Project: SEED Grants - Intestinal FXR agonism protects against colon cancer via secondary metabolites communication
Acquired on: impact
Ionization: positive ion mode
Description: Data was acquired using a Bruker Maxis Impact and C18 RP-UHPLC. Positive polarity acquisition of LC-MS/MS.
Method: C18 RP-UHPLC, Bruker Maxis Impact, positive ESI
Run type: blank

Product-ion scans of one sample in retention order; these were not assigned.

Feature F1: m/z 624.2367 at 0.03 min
mz[622.0288] = 100, mz[558.0166] = 4, mz[540.0062] = 13, mz[477.9905] = 5, mz[475.9954] = 3, mz[393.9697] = 3

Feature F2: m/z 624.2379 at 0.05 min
mz[622.0286] = 100, mz[558.0178] = 4, mz[540.0062] = 13, mz[477.9892] = 5, mz[393.9702] = 3

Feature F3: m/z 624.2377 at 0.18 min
mz[622.0294] = 100, mz[558.0165] = 4, mz[540.0060] = 13, mz[477.9904] = 5, mz[393.9692] = 3

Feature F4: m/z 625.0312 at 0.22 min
mz[623.0316] = 31, mz[622.0283] = 100, mz[558.0167] = 4, mz[541.0085] = 3, mz[540.0057] = 15, mz[477.9886] = 6, mz[475.9941] = 4, mz[393.9737] = 3

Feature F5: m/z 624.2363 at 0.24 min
mz[622.0292] = 100, mz[558.0170] = 5, mz[540.0052] = 13, mz[477.9884] = 5, mz[475.9935] = 4, mz[455.9852] = 3, mz[393.9705] = 3

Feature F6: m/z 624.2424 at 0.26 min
mz[622.0289] = 100, mz[558.0145] = 5, mz[540.0067] = 15, mz[477.9885] = 6, mz[475.9932] = 4, mz[393.9708] = 3

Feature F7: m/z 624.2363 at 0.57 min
mz[622.0285] = 100, mz[558.0174] = 5, mz[540.0058] = 14, mz[477.9908] = 5, mz[475.9928] = 3, mz[455.9881] = 3

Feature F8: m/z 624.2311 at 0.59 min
mz[622.0286] = 100, mz[558.0162] = 5, mz[540.0067] = 14, mz[477.9899] = 6, mz[475.9924] = 3

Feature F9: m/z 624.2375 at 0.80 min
mz[622.0287] = 100, mz[558.0162] = 4, mz[540.0065] = 14, mz[477.9888] = 6, mz[475.9924] = 4, mz[393.9702] = 3

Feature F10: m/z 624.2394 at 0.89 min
mz[622.0287] = 100, mz[558.0172] = 4, mz[540.0053] = 13, mz[477.9903] = 5, mz[475.9926] = 3, mz[393.9709] = 3

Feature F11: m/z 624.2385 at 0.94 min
mz[622.0281] = 100, mz[558.0171] = 4, mz[540.0062] = 15, mz[477.9903] = 5, mz[475.9916] = 4, mz[455.9873] = 3

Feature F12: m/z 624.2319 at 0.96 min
mz[622.0283] = 100, mz[558.0159] = 5, mz[540.0056] = 14, mz[477.9879] = 6, mz[475.9928] = 4, mz[393.9709] = 4

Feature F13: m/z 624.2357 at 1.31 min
mz[622.0289] = 100, mz[558.0166] = 5, mz[540.0061] = 14, mz[477.9903] = 7, mz[475.9921] = 3, mz[455.9870] = 3, mz[393.9697] = 4

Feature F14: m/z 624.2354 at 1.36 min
mz[622.0279] = 100, mz[558.0150] = 5, mz[540.0055] = 15, mz[477.9874] = 6, mz[475.9932] = 4, mz[393.9701] = 4

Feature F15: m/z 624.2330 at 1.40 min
mz[622.0289] = 100, mz[558.0181] = 4, mz[540.0060] = 11, mz[477.9899] = 5, mz[475.9931] = 3, mz[393.9716] = 3

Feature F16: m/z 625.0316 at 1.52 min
mz[623.0325] = 32, mz[622.0289] = 100, mz[558.0169] = 5, mz[540.0058] = 15, mz[477.9893] = 6, mz[475.9958] = 4, mz[393.9715] = 4

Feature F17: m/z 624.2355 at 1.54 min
mz[622.0284] = 100, mz[558.0160] = 4, mz[540.0059] = 12, mz[477.9884] = 5, mz[475.9930] = 3, mz[393.9699] = 4

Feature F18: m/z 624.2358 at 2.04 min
mz[622.0290] = 100, mz[558.0165] = 5, mz[540.0057] = 13, mz[477.9890] = 5

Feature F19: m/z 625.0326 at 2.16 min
mz[623.0325] = 34, mz[622.0292] = 100, mz[558.0172] = 4, mz[541.0090] = 3, mz[540.0065] = 14, mz[477.9879] = 4, mz[475.9949] = 4, mz[455.9868] = 4, mz[393.9700] = 3

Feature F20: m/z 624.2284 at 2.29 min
mz[622.0290] = 100, mz[558.0189] = 4, mz[540.0056] = 12, mz[477.9897] = 5, mz[393.9722] = 3

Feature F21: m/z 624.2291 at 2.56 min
mz[622.0282] = 100, mz[558.0172] = 5, mz[540.0072] = 14, mz[477.9902] = 5, mz[475.9924] = 3, mz[455.9876] = 3, mz[393.9702] = 3

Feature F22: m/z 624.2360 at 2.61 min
mz[622.0289] = 100, mz[558.0149] = 5, mz[540.0062] = 15, mz[477.9876] = 6, mz[475.9937] = 3, mz[455.9883] = 3

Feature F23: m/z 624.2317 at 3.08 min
mz[622.0287] = 100, mz[558.0168] = 5, mz[540.0053] = 12, mz[477.9886] = 5, mz[455.9880] = 3

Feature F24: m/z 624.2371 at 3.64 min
mz[622.0291] = 100, mz[558.0155] = 5, mz[540.0065] = 14, mz[477.9901] = 6, mz[475.9932] = 3, mz[455.9875] = 3

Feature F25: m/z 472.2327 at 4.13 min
mz[460.9167] = 3, mz[380.2178] = 4, mz[379.2105] = 3, mz[300.9208] = 4, mz[285.9016] = 4, mz[271.1278] = 4, mz[247.0067] = 4, mz[235.1809] = 3, mz[226.8739] = 4, mz[204.0096] = 3, mz[184.1075] = 13, mz[183.1035] = 100, mz[182.0953] = 11, mz[145.0174] = 4

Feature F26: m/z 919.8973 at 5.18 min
mz[835.8970] = 39, mz[830.7804] = 39, mz[297.2564] = 65, mz[296.2503] = 65, mz[276.2134] = 37, mz[244.0951] = 56, mz[240.1299] = 43, mz[225.0989] = 37, mz[197.1282] = 66, mz[173.0885] = 41, mz[136.0780] = 53, mz[129.1027] = 75, mz[120.0792] = 100, mz[110.0707] = 45

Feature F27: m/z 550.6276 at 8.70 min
mz[550.6266] = 100, mz[502.6817] = 6, mz[435.7241] = 6, mz[323.8354] = 6, mz[298.0821] = 7, mz[284.8114] = 6, mz[238.9793] = 7, mz[235.8954] = 12, mz[216.0975] = 7, mz[213.8759] = 7, mz[210.8968] = 6, mz[137.0909] = 6, mz[115.9586] = 8, mz[111.1165] = 7

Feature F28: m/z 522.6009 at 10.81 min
mz[522.5959] = 100, mz[347.1442] = 3, mz[297.0642] = 3, mz[288.8312] = 3, mz[270.3137] = 8, mz[258.8163] = 3, mz[258.0843] = 3, mz[233.0218] = 3, mz[209.0802] = 3, mz[205.0386] = 3, mz[190.9042] = 3, mz[189.0127] = 3, mz[182.1536] = 3, mz[90.9783] = 3

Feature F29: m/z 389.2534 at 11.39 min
mz[389.2480] = 100, mz[387.2581] = 20, mz[387.1887] = 5, mz[356.1704] = 5, mz[221.1034] = 6, mz[217.0798] = 5, mz[214.0624] = 7, mz[197.9720] = 5, mz[118.9924] = 5

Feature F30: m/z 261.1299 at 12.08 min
mz[261.1292] = 100, mz[245.1528] = 6, mz[227.1391] = 5, mz[219.1266] = 5, mz[215.0877] = 8, mz[203.1368] = 5, mz[178.1121] = 8, mz[174.0793] = 5, mz[162.1071] = 4, mz[134.0743] = 5, mz[119.0471] = 5, mz[115.0574] = 6, mz[110.0320] = 5, mz[91.0592] = 5

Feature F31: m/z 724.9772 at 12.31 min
mz[724.9774] = 3, mz[713.9620] = 5, mz[711.9513] = 11, mz[704.9621] = 5, mz[703.9587] = 38, mz[702.9641] = 9, mz[701.9611] = 100, mz[685.9479] = 6, mz[683.9543] = 18, mz[681.9536] = 9, mz[637.9518] = 5, mz[602.0258] = 5, mz[582.0130] = 11

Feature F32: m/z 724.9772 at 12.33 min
mz[724.9750] = 6, mz[713.9543] = 5, mz[711.9540] = 20, mz[704.9563] = 7, mz[703.9587] = 52, mz[702.9612] = 15, mz[701.9625] = 100, mz[685.9471] = 10, mz[683.9473] = 23, mz[681.9505] = 11, mz[602.0222] = 4, mz[582.0262] = 8

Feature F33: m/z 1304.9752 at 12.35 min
mz[1304.9694] = 24, mz[713.9491] = 5, mz[711.9503] = 19, mz[705.9612] = 3, mz[704.9691] = 4, mz[703.9597] = 48, mz[702.9660] = 20, mz[701.9620] = 100, mz[685.9458] = 7, mz[683.9527] = 22
